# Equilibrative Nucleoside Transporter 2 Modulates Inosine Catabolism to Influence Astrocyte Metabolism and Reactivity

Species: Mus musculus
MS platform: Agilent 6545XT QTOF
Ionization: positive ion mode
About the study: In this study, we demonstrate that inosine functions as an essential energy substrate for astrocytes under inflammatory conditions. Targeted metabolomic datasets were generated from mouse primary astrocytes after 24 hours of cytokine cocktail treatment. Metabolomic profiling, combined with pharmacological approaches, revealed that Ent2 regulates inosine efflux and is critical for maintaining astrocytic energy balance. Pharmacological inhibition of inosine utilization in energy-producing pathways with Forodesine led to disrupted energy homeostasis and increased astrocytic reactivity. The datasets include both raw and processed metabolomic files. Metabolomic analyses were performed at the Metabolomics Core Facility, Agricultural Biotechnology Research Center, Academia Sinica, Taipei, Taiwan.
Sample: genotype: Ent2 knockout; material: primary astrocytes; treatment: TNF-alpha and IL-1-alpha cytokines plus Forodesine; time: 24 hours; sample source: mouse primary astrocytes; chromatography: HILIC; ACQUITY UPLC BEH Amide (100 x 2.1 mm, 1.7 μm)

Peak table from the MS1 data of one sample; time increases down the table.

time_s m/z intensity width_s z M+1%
32 183.102 3.3e2 15 - -
32 117.110 4.1e2 6 - -
32 125.071 3.4e2 15 - -
33 112.095 4.3e2 41 - -
33 109.064 3.9e2 13 - -
33 78.956 3.2e2 4 - -
34 119.087 3.0e2 7 - -
35 139.075 4.4e2 15 - -
35 126.021 4.0e2 10 - -
35 290.883 3.4e2 26 - -
37 104.993 4.1e2 30 - -
40 117.110 2.4e2 4 - -
41 180.979 3.4e2 23 - -
43 266.865 3.9e2 23 - -
43 122.096 3.3e2 5 - -
45 84.996 3.4e2 5 - -
46 74.096 3.9e2 17 - -
46 153.138 3.7e2 7 - -
46 137.097 3.1e2 4 - -
46 195.123 2.9e2 3 - -
46 124.076 3.5e2 5 - -
47 183.102 2.7e2 5 - -
48 659.287 1.4e3 2 - -
48 752.404 6.8e2 2 - -
49 686.357 1.0e3 2 - -
49 628.193 5.0e2 3 - -
49 125.071 3.6e2 3 - -
49 195.138 3.5e2 11 - -
49 117.110 3.5e2 5 - -
49 139.095 2.8e2 6 - -
49 548.300 1.4e3 3 1 35
49 313.273 1.4e3 2 - -
49 437.193 1.4e3 2 - -
49 502.315 1.4e3 2 - -
49 281.050 1.0e3 2 - -
49 485.289 8.7e2 2 - -
49 228.195 8.7e2 2 - -
49 167.055 8.6e2 2 - -
49 207.032 7.7e2 3 - -
49 149.045 7.1e2 2 - -
